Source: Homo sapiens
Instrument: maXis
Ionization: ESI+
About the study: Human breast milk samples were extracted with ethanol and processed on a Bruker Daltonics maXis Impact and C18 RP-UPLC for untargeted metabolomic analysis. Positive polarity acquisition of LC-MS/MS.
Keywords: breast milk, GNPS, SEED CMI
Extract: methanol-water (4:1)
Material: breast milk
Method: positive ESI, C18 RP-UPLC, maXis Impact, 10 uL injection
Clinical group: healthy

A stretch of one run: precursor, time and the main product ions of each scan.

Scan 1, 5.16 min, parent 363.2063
(237.1010 1.000);(219.0905 0.216);(238.1039 0.100);(255.1127 0.098);(201.0798 0.093);(183.0678 0.092);(363.2043 0.027);(220.0932 0.025)

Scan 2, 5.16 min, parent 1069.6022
(226.1181 1.000);(183.1494 0.600);(211.1441 0.575);(323.1721 0.414);(436.2571 0.374);(640.3807 0.344);(624.3719 0.271);(697.3711 0.253);(354.1768 0.236);(110.0727 0.229);(598.2996 0.218);(511.2904 0.208);(327.1674 0.208);(1059.6111 0.197);(640.8825 0.195);(533.3112 0.192);(470.2409 0.191);(507.2232 0.187)

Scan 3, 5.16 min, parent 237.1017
(237.1014 1.000);(219.0900 0.434);(183.0682 0.152);(201.0772 0.078);(202.0840 0.049);(178.1262 0.045);(165.0120 0.038);(220.0860 0.034);(133.0571 0.030);(185.0007 0.030);(190.0486 0.026);(136.1016 0.025);(203.0762 0.025);(179.0765 0.023);(201.0517 0.023);(136.0265 0.021);(149.1297 0.020);(148.9392 0.019)

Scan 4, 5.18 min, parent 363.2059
(237.1016 1.000);(219.0908 0.212);(201.0792 0.140);(183.0677 0.067);(255.1115 0.062);(238.1048 0.055);(260.1165 0.025)

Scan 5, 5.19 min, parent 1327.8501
(226.1188 1.000);(399.2246 0.672);(436.2551 0.563);(268.1295 0.541);(286.1379 0.519);(381.2137 0.477);(598.2969 0.361);(323.1730 0.344);(624.3722 0.337);(211.1456 0.329);(183.1482 0.307);(1060.5920 0.261);(1059.6144 0.253);(371.2256 0.214);(185.0922 0.208);(511.2877 0.203);(408.2614 0.194);(437.2577 0.187)

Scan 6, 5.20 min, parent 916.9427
(226.1195 1.000);(183.1500 0.498);(211.1442 0.407);(323.1706 0.329);(624.3702 0.296);(268.1306 0.292);(198.1237 0.265);(697.3654 0.261);(598.3041 0.250);(507.2250 0.245);(511.2874 0.242);(640.3757 0.232);(327.1691 0.222);(169.1342 0.213);(453.2464 0.211);(354.1780 0.203);(470.2414 0.197);(640.8828 0.196)

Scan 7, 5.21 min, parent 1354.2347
(578.2994 1.000);(367.2334 0.967);(268.1648 0.945);(566.3307 0.899);(410.2415 0.757);(1171.6130 0.715);(473.2365 0.630);(584.3095 0.611);(1334.6655 0.604);(480.3176 0.603);(226.1179 0.602);(1167.6063 0.540);(183.1501 0.533);(1335.6693 0.516);(682.3630 0.515);(636.3051 0.460);(1172.6125 0.456);(169.0957 0.440)

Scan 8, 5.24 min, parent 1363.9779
(226.1176 1.000);(244.1625 0.905);(623.2828 0.865);(473.2375 0.737);(1363.9705 0.730);(268.1611 0.666);(578.2943 0.608);(183.1477 0.606);(1171.6210 0.550);(410.2406 0.478);(584.8174 0.436);(848.3921 0.433);(367.2360 0.431);(480.3200 0.430);(738.9031 0.422);(436.2541 0.419);(1168.6018 0.390);(465.2117 0.382)

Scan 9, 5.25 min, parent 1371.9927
(226.1194 1.000);(341.1801 0.577);(183.1507 0.436);(578.2975 0.363);(268.1604 0.321);(473.2379 0.305);(776.4587 0.291);(410.2388 0.290);(1245.6471 0.270);(1172.6136 0.262);(465.2115 0.261);(367.2350 0.261);(480.3148 0.244);(436.2537 0.241);(318.1452 0.236);(169.0956 0.233);(511.2821 0.224);(566.3316 0.219)

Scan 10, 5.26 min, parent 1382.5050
(1363.7197 1.000);(1364.7312 0.858);(226.1180 0.598);(410.2412 0.552);(578.2980 0.488);(473.2371 0.446);(268.1655 0.433);(1284.6956 0.378);(1365.7333 0.378);(584.3049 0.371);(736.3618 0.371);(682.3707 0.359);(367.2321 0.351);(480.3148 0.339);(340.1609 0.327);(183.1491 0.326);(460.2167 0.324);(211.1465 0.322)

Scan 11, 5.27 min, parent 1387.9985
(1363.7225 1.000);(1364.7231 0.714);(736.3654 0.669);(460.2180 0.642);(268.1685 0.526);(682.8658 0.489);(584.3035 0.471);(578.2936 0.449);(367.2283 0.436);(410.2440 0.419);(1365.7313 0.396);(473.2372 0.383);(211.1423 0.359);(1284.6881 0.348);(340.1718 0.342);(453.2398 0.337);(1366.7350 0.335);(566.3286 0.321)

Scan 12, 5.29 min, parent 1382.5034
(1363.7277 1.000);(1364.7341 0.867);(410.2389 0.837);(226.1189 0.592);(453.2438 0.522);(244.1652 0.481);(465.2103 0.429);(183.1468 0.418);(367.2320 0.407);(578.3004 0.367);(566.3284 0.361);(480.3184 0.352);(1365.7352 0.345);(245.1279 0.324);(736.3638 0.319);(961.4772 0.319);(682.8605 0.319);(1284.6862 0.318)

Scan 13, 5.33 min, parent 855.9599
(226.1185 1.000);(183.1503 0.563);(323.1677 0.509);(211.1443 0.341);(129.1022 0.261);(624.3734 0.244);(226.1523 0.234);(339.1976 0.223);(245.1313 0.222);(399.2286 0.198);(507.2176 0.196);(209.0919 0.194);(470.2446 0.194);(698.3784 0.186);(641.3795 0.185);(697.3726 0.167);(327.1679 0.166);(640.3804 0.158)

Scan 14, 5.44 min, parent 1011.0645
(226.1174 1.000);(183.1480 0.296);(245.1292 0.187);(410.2356 0.162);(197.1251 0.159);(436.2575 0.159);(323.1742 0.158);(211.1448 0.155);(309.1508 0.137);(663.4091 0.137);(566.3304 0.129);(120.0790 0.126);(453.2486 0.124);(115.0885 0.123);(565.2996 0.122);(470.2463 0.118);(344.1979 0.115);(340.1890 0.110)

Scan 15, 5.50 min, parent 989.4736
(226.1198 1.000);(211.1446 0.409);(183.1502 0.404);(640.3824 0.309);(323.1719 0.281);(327.1642 0.254);(640.8778 0.238);(339.2018 0.217);(598.3005 0.196);(227.1177 0.192);(354.1776 0.188);(198.1227 0.180);(583.8384 0.168);(280.1660 0.156);(436.2486 0.155);(309.1544 0.151);(511.2884 0.149);(697.3634 0.144)

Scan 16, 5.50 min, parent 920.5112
(226.1182 1.000);(183.1482 0.512);(640.3704 0.365);(211.1430 0.268);(198.1235 0.246);(212.1427 0.236);(354.1819 0.210);(511.2872 0.205);(257.1241 0.203);(507.2263 0.197);(604.3342 0.193);(624.3726 0.187);(197.1306 0.183);(217.1306 0.174);(327.1641 0.171);(697.3796 0.166);(436.2576 0.165);(453.2472 0.153)

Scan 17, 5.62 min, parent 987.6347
(226.1200 1.000);(183.1481 0.654);(211.1445 0.509);(110.0729 0.373);(511.2917 0.276);(354.1765 0.275);(640.3660 0.262);(640.8843 0.232);(115.0901 0.229);(327.1657 0.223);(444.2332 0.221);(268.1306 0.211);(624.3600 0.196);(754.4370 0.192);(339.2020 0.184);(169.1324 0.178);(436.2534 0.174);(257.1238 0.171)

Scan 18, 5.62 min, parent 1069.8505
(226.1174 1.000);(211.1436 0.316);(183.1507 0.309);(226.1581 0.278);(242.1507 0.218);(436.2543 0.213);(115.0844 0.204);(354.1780 0.202);(257.1220 0.174);(862.4886 0.168);(129.0971 0.168);(323.1747 0.167);(598.3013 0.167);(640.3804 0.165);(753.4364 0.156);(507.2230 0.151);(282.1822 0.142);(604.8287 0.141)

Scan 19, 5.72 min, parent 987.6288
(226.1177 1.000);(511.2879 0.361);(183.1484 0.341);(640.3674 0.333);(453.2478 0.315);(624.3635 0.305);(507.2232 0.292);(227.1275 0.289);(436.2456 0.275);(211.1443 0.267);(663.4194 0.236);(226.1559 0.220);(115.0871 0.219);(862.4736 0.219);(697.3699 0.210);(260.1045 0.204);(198.1234 0.202);(323.1792 0.185)

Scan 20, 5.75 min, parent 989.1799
(226.1195 1.000);(640.3829 0.346);(211.1454 0.336);(226.1520 0.323);(183.1506 0.305);(640.8743 0.284);(323.1759 0.250);(598.2984 0.208);(584.3425 0.188);(624.3689 0.188);(574.8345 0.186);(101.0695 0.181);(641.8902 0.174);(354.1802 0.173);(181.0979 0.169);(484.7931 0.159);(260.1059 0.157);(453.2516 0.149)

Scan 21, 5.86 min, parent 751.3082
(437.1926 1.000);(438.1968 0.281);(226.1205 0.107);(464.0099 0.062);(503.2075 0.053);(337.1051 0.052);(421.1239 0.052);(439.2032 0.048);(596.8875 0.047);(662.8645 0.043);(250.1251 0.042);(687.3450 0.042);(623.0354 0.039);(508.3331 0.039);(187.0588 0.038);(603.4998 0.038);(542.4032 0.037);(480.9608 0.036)

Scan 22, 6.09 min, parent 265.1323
(265.1317 1.000);(247.1208 0.540);(229.1101 0.191);(211.1015 0.190);(248.1245 0.071);(110.9779 0.041);(249.1279 0.029);(165.0049 0.027);(247.2916 0.023);(230.1100 0.023);(245.0681 0.018);(169.9955 0.018);(250.1271 0.016);(212.1043 0.016);(172.9927 0.016);(259.0398 0.015);(173.0419 0.015);(179.0609 0.014)

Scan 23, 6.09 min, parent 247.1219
(247.1224 1.000);(211.0993 0.957);(229.1113 0.818);(165.0032 0.153);(230.1113 0.146);(112.9913 0.127);(198.0478 0.123);(185.0290 0.116);(169.0263 0.113);(212.0096 0.109);(86.9578 0.107);(129.0669 0.103);(116.0023 0.098);(231.1278 0.098);(160.0759 0.097);(145.0303 0.095);(165.0610 0.094);(213.1333 0.091)

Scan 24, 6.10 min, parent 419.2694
(265.1317 1.000);(247.1215 0.598);(229.1109 0.176);(283.1430 0.150);(211.1010 0.133);(266.1353 0.123);(248.1267 0.065);(419.2677 0.031);(401.2575 0.029);(230.1146 0.023)

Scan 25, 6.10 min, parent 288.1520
(265.1318 1.000);(247.1220 0.616);(211.1014 0.175);(229.1124 0.140);(266.1352 0.097);(248.1237 0.082);(283.1414 0.046);(249.1467 0.032);(269.1259 0.032);(284.1518 0.029);(264.0992 0.027);(175.0115 0.026);(249.1302 0.026);(242.2505 0.023);(224.0420 0.022);(212.1098 0.022);(179.0600 0.022);(267.1472 0.021)

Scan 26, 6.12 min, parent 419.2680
(265.1320 1.000);(247.1216 0.532);(229.1105 0.174);(283.1430 0.118);(266.1354 0.098);(211.0994 0.092);(248.1248 0.049);(419.2718 0.029);(284.1451 0.023)

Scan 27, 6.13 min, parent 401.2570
(265.1317 1.000);(247.1222 0.666);(229.1106 0.178);(266.1365 0.116);(211.1020 0.102);(283.1438 0.088);(249.1545 0.065);(248.1237 0.056);(230.1141 0.039)

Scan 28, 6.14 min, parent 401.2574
(265.1315 1.000);(247.1230 0.589);(229.1104 0.200);(211.1005 0.156);(266.1354 0.112);(283.1412 0.084);(249.1540 0.074);(248.1294 0.036);(230.1181 0.030);(267.1418 0.027);(191.0602 0.024);(327.1808 0.022)

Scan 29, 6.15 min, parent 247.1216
(247.1225 1.000);(229.1081 0.462);(211.0990 0.380);(212.1017 0.209);(174.0602 0.166);(167.0190 0.138);(124.0898 0.126);(229.0774 0.112);(146.9933 0.111);(180.0270 0.108);(211.0685 0.104);(213.1452 0.100);(84.9628 0.094);(145.0281 0.092);(245.0968 0.091);(229.1366 0.080);(108.0788 0.079);(131.0069 0.078)

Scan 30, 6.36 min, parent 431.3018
(223.0498 1.000);(349.1897 0.445);(112.0279 0.432);(167.0224 0.396);(331.1791 0.375);(275.1516 0.358);(203.1120 0.302);(149.0106 0.174);(131.0004 0.162);(293.1629 0.161);(294.1948 0.151);(257.1428 0.102);(239.1339 0.091);(121.0313 0.080);(276.1585 0.069);(224.0541 0.066);(183.1742 0.066);(350.1899 0.043)

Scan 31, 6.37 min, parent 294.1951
(275.1530 1.000);(167.0224 0.656);(149.0114 0.466);(131.0022 0.340);(223.0518 0.284);(257.1412 0.230);(112.0294 0.184);(276.1571 0.166);(239.1300 0.110);(240.1358 0.098);(98.9760 0.097);(265.1284 0.073);(219.1874 0.059);(275.2513 0.059);(112.9938 0.058);(185.0337 0.057);(241.1171 0.057);(257.2038 0.056)

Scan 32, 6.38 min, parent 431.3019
(223.0492 1.000);(275.1520 0.462);(112.0275 0.335);(167.0235 0.267);(331.1786 0.252);(349.1903 0.243);(293.1638 0.197);(257.1409 0.192);(149.0122 0.177);(239.1295 0.159);(131.0013 0.159);(294.1964 0.138);(203.1099 0.133);(133.0650 0.071);(121.0324 0.069);(224.0521 0.064);(350.1942 0.057);(185.0340 0.046)

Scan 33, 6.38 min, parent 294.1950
(275.1526 1.000);(167.0226 0.853);(223.0478 0.574);(131.0007 0.542);(149.0117 0.463);(276.1561 0.436);(257.1441 0.391);(239.1317 0.335);(112.0284 0.199);(112.9905 0.187);(219.1686 0.126);(95.0834 0.124);(240.1376 0.122);(224.0587 0.106);(231.0882 0.089);(168.0284 0.083);(233.1165 0.083);(134.9989 0.079)

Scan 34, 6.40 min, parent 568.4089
(297.2031 1.000);(203.1113 0.179);(294.1959 0.158);(223.0475 0.138);(112.0289 0.084);(331.1779 0.069);(349.1903 0.063);(275.1502 0.057);(298.2011 0.032);(293.1651 0.024);(295.1960 0.024);(184.0748 0.023);(332.1801 0.021)

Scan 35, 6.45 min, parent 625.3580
(275.1530 1.000);(622.0269 0.911);(331.1801 0.373);(293.1636 0.363);(349.1917 0.215);(623.0313 0.205);(313.1720 0.204);(239.1313 0.184);(257.1404 0.150);(332.1846 0.135);(513.3505 0.134);(276.1566 0.107);(540.0066 0.100);(514.3486 0.081);(531.3500 0.073);(294.1678 0.068);(367.1512 0.061);(311.1772 0.053)

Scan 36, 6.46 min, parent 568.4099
(297.2041 1.000);(294.1953 0.305);(203.1115 0.222);(294.6956 0.135);(349.1897 0.105);(331.1786 0.102);(223.0487 0.086);(112.0285 0.065);(275.1538 0.060);(212.1153 0.042);(293.1635 0.039);(298.2070 0.037);(167.0240 0.029);(239.1325 0.024);(149.0142 0.022);(295.2026 0.020)

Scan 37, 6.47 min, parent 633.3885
(275.1517 1.000);(359.1732 0.594);(293.1634 0.462);(331.1777 0.433);(377.1849 0.264);(257.1469 0.242);(349.1929 0.223);(276.1555 0.172);(313.1675 0.133);(239.1282 0.127);(332.1765 0.125);(378.1982 0.108);(294.1662 0.100);(360.1842 0.095);(257.2090 0.079);(311.1725 0.072);(314.1687 0.064);(357.1647 0.058)

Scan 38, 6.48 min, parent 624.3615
(622.0281 1.000);(275.1527 0.303);(331.1789 0.147);(293.1633 0.124);(540.0040 0.092);(349.1900 0.091);(477.9875 0.072);(313.1662 0.053);(513.3433 0.050);(257.1429 0.048);(558.0157 0.048);(393.9715 0.037);(239.1320 0.036);(541.0096 0.029);(413.9809 0.027);(367.1551 0.025);(531.3506 0.024);(455.9879 0.024)

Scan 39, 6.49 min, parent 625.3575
(622.0268 1.000);(623.0307 0.359);(275.1515 0.284);(293.1638 0.165);(540.0081 0.155);(331.1776 0.133);(313.1674 0.095);(257.1432 0.087);(349.1850 0.086);(276.1556 0.069);(513.3467 0.068);(477.9926 0.056);(558.0118 0.047);(415.9727 0.044);(367.1561 0.042);(294.1636 0.039);(541.0050 0.035);(495.3275 0.034)

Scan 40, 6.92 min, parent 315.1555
(275.1523 1.000);(293.1615 0.331);(257.1414 0.142);(276.1567 0.140);(311.1754 0.112);(239.1312 0.106);(251.0738 0.074);(149.0654 0.062);(271.0954 0.056);(298.1779 0.054);(135.0168 0.048);(168.9504 0.048);(90.9484 0.048);(240.1405 0.045);(130.9689 0.042);(174.9159 0.038);(219.0287 0.037);(276.2612 0.036)

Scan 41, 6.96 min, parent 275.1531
(275.1530 1.000);(257.1424 0.243);(239.1306 0.186);(258.1428 0.075);(240.1370 0.034);(223.1525 0.019);(259.1732 0.014);(207.1090 0.010);(84.9657 0.010);(256.8323 0.009);(215.0970 0.009);(133.0672 0.009);(209.1308 0.009);(82.9836 0.008);(191.0621 0.008);(165.0040 0.008);(186.1291 0.008);(190.9558 0.008)

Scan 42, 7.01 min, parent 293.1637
(275.1529 1.000);(293.1633 0.412);(257.1423 0.336);(239.1317 0.229);(276.1595 0.086);(240.1399 0.065);(258.1471 0.047);(277.1457 0.027);(286.1198 0.025);(108.9977 0.021);(240.1090 0.021);(287.0276 0.021);(141.0245 0.020)

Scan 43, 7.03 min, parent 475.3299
(275.1531 1.000);(293.1648 0.415);(257.1425 0.232);(239.1303 0.105);(294.1678 0.096);(276.1561 0.079);(311.1777 0.048);(277.1555 0.030);(457.3235 0.023);(439.3071 0.020)

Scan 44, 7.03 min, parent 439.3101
(275.1524 1.000);(293.1635 0.539);(257.1435 0.262);(239.1330 0.110);(276.1563 0.094);(294.1635 0.087);(311.1726 0.073);(298.1684 0.028);(261.1389 0.023);(258.1421 0.022);(266.2954 0.021)

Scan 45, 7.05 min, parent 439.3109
(275.1541 1.000);(293.1632 0.596);(257.1425 0.252);(276.1568 0.154);(239.1321 0.129);(294.1670 0.071);(311.1778 0.070);(258.1428 0.036);(201.1856 0.027);(277.1657 0.022)

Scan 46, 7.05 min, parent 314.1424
(275.1539 1.000);(293.1646 0.476);(257.1431 0.175);(294.1638 0.126);(269.0851 0.086);(271.0970 0.084);(176.9853 0.056);(134.9928 0.055);(239.1322 0.052);(253.0915 0.047);(151.0220 0.046);(219.0868 0.043);(291.1275 0.042);(251.0927 0.040);(224.1559 0.040);(276.1656 0.037);(189.0036 0.037);(117.0730 0.037)

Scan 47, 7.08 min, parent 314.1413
(275.1531 1.000);(293.1645 0.363);(257.1400 0.214);(239.1326 0.183);(119.0853 0.150);(276.1585 0.110);(311.1718 0.087);(273.1179 0.072);(149.0604 0.067);(269.0885 0.062);(258.1399 0.055);(155.0136 0.049);(189.0040 0.048);(294.1471 0.048);(108.9564 0.047);(159.0081 0.044);(178.9842 0.043);(145.0975 0.042)

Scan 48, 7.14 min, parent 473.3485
(223.0482 1.000);(112.0274 0.714);(217.1274 0.619);(303.1871 0.467);(359.2087 0.387);(377.2191 0.309);(167.0243 0.277);(322.2259 0.270);(131.0018 0.239);(149.0119 0.184);(321.1933 0.136);(267.1638 0.135);(285.1750 0.129);(322.7284 0.099);(304.1858 0.093);(121.0331 0.081);(224.0482 0.074);(360.2152 0.073)

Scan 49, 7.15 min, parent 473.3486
(223.0485 1.000);(303.1830 0.678);(112.0281 0.549);(217.1275 0.400);(377.2197 0.346);(359.2076 0.294);(167.0230 0.292);(285.1741 0.209);(149.0131 0.173);(321.1936 0.153);(304.1854 0.124);(121.0332 0.118);(322.2261 0.112);(131.0034 0.105);(267.1665 0.088);(95.0846 0.076);(322.7278 0.069);(323.2306 0.068)

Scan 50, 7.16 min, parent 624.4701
(325.2345 1.000);(622.0282 0.454);(217.1271 0.362);(322.2259 0.302);(112.0283 0.151);(223.0483 0.132);(322.7270 0.124);(359.2109 0.090);(326.2358 0.081);(303.1844 0.069);(540.0033 0.061);(377.2209 0.046);(323.2307 0.031);(477.9863 0.025);(211.2019 0.020);(558.0160 0.020)

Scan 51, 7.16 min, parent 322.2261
(303.1854 1.000);(131.0019 0.439);(149.0125 0.384);(223.0476 0.349);(285.1757 0.306);(167.0248 0.252);(267.1648 0.200);(285.2433 0.198);(100.9933 0.107);(119.0019 0.092);(112.0288 0.083);(286.1772 0.078);(304.1816 0.069);(307.1761 0.061);(109.0966 0.058);(211.2067 0.054);(304.2062 0.054);(90.0155 0.052)

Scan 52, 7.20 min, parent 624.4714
(325.2348 1.000);(322.2258 0.391);(217.1274 0.269);(622.0294 0.223);(322.7277 0.115);(223.0495 0.095);(359.2097 0.076);(326.2388 0.069);(377.2219 0.053);(112.0287 0.049);(303.1856 0.043);(540.0060 0.039);(323.2292 0.038);(226.1313 0.035)

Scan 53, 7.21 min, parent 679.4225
(303.1845 1.000);(375.2499 0.531);(359.2100 0.390);(569.4108 0.262);(321.1944 0.250);(285.1744 0.239);(341.1975 0.180);(304.1885 0.164);(376.2559 0.149);(377.2209 0.141);(267.1643 0.138);(360.2106 0.091);(570.4166 0.087);(395.1884 0.081);(342.2056 0.054);(587.4119 0.051);(643.4436 0.049);(378.2220 0.049)

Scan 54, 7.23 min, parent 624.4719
(325.2351 1.000);(322.2262 0.450);(217.1275 0.276);(622.0291 0.249);(322.7278 0.164);(359.2099 0.098);(223.0488 0.093);(326.2392 0.084);(377.2223 0.069);(303.1852 0.066);(112.0284 0.056);(323.2298 0.047);(226.1325 0.043);(540.0073 0.031);(285.2418 0.029);(285.1735 0.024)

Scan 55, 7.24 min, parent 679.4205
(303.1845 1.000);(375.2505 0.676);(359.2096 0.456);(321.1943 0.266);(285.1745 0.246);(376.2525 0.198);(341.1991 0.193);(304.1863 0.172);(377.2220 0.160);(569.4123 0.152);(267.1654 0.122);(325.2325 0.073);(587.4141 0.071);(360.2107 0.068);(570.4119 0.068);(377.2633 0.065);(551.3931 0.064);(395.1868 0.060)

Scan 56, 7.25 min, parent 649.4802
(347.2343 1.000);(196.1117 0.626);(347.7357 0.465);(217.1272 0.364);(322.2276 0.295);(223.0500 0.164);(335.1902 0.125);(359.2114 0.124);(348.2355 0.116);(167.0231 0.112);(317.1773 0.102);(149.0113 0.102);(242.1345 0.099);(303.1864 0.092);(322.7288 0.091);(285.2426 0.082);(131.0014 0.076);(205.1154 0.075)

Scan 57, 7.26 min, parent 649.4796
(347.2337 1.000);(196.1116 0.634);(347.7369 0.521);(217.1266 0.465);(322.2260 0.381);(149.0111 0.298);(335.1871 0.247);(317.1815 0.234);(285.2402 0.219);(359.2116 0.214);(167.0270 0.210);(303.1833 0.204);(377.2185 0.177);(223.0501 0.152);(349.2362 0.130);(322.7281 0.124);(131.0010 0.115);(226.1333 0.093)

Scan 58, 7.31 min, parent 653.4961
(325.2355 1.000);(351.2504 0.785);(326.2399 0.216);(352.2546 0.171);(335.2317 0.078);(217.1286 0.046);(194.1155 0.034);(353.2595 0.030);(327.2415 0.026);(348.2426 0.022);(335.7336 0.022);(323.2525 0.021);(230.1357 0.021)

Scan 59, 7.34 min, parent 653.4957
(325.2348 1.000);(351.2502 0.719);(352.2524 0.228);(326.2404 0.136);(327.2390 0.041);(223.0500 0.039);(348.2421 0.034);(217.1283 0.032);(230.1342 0.028);(335.7397 0.028);(315.1639 0.023);(323.2524 0.022)

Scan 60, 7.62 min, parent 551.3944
(374.2577 1.000);(337.2058 0.922);(197.1208 0.622);(319.1943 0.334);(355.2166 0.318);(149.0121 0.254);(374.7542 0.181);(338.2045 0.172);(263.2392 0.171);(206.1267 0.146);(243.1408 0.124);(167.0273 0.109);(393.2339 0.102);(223.0488 0.095);(185.0350 0.089);(133.0985 0.088);(185.9617 0.083);(377.2696 0.081)
